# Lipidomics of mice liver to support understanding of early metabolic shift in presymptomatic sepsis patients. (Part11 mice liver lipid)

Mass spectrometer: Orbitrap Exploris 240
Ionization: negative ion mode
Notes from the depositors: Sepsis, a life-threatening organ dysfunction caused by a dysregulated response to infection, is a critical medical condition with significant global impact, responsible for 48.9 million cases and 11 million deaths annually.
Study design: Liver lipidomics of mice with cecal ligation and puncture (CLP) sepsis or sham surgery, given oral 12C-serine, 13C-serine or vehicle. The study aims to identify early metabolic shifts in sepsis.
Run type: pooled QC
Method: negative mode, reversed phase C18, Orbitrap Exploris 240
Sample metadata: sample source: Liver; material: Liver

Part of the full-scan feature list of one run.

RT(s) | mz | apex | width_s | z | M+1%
470 | 837.478 | 1.9e5 | 12 | 1 | 44
470 | 881.540 | 1.7e5 | 10 | 1 | 39
471 | 863.163 | 1.4e6 | 7 | 1 | 76
471 | 872.165 | 8.1e5 | 9 | - | -
472 | 868.465 | 1.5e6 | 11 | 1 | 51
472 | 936.452 | 7.4e5 | 12 | - | -
472 | 1478.024 | 5.9e5 | 7 | 1 | 98
472 | 877.123 | 5.2e5 | 10 | 1 | 82
472 | 820.155 | 3.6e5 | 8 | - | -
472 | 960.539 | 1.7e5 | 13 | - | -
472 | 874.483 | 5.8e5 | 11 | - | -
472 | 796.466 | 3.5e5 | 10 | 1 | 50
472 | 823.480 | 2.1e5 | 12 | 1 | 49
472 | 1025.160 | 1.7e5 | 4 | - | -
472 | 231.932 | 1.7e5 | 18 | - | -
473 | 836.475 | 3.8e5 | 10 | - | -
473 | 852.491 | 2.6e5 | 10 | 1 | 65
473 | 311.169 | 2.1e5 | 18 | - | -
473 | 1027.151 | 2.1e5 | 8 | 1 | 74
473 | 858.452 | 2.0e5 | 11 | - | -
474 | 875.486 | 3.5e5 | 10 | 1 | 40
474 | 937.456 | 3.3e5 | 10 | - | -
474 | 773.534 | 2.6e5 | 9 | 1 | 37
474 | 1004.439 | 2.5e5 | 12 | - | -
474 | 998.423 | 2.2e5 | 10 | - | -
475 | 1030.092 | 1.7e6 | 16 | 1 | 87
475 | 1101.134 | 3.9e5 | 3 | 1 | 92
475 | 1100.133 | 3.4e5 | 7 | - | -
475 | 249.978 | 2.6e5 | 22 | - | -
475 | 235.926 | 2.2e5 | 3 | - | -
475 | 883.433 | 2.0e5 | 8 | - | -
475 | 1048.161 | 2.0e5 | 3 | - | -
477 | 1091.106 | 3.7e5 | 5 | - | -
477 | 1057.043 | 2.0e5 | 3 | - | -
477 | 1094.508 | 1.8e5 | 15 | - | -
479 | 1063.229 | 9.2e5 | 9 | 1 | 83
479 | 1043.179 | 2.5e5 | 10 | - | -
479 | 1075.176 | 2.2e5 | 5 | - | -
479 | 1094.100 | 2.1e5 | 5 | - | -
479 | 980.229 | 1.2e6 | 8 | - | -
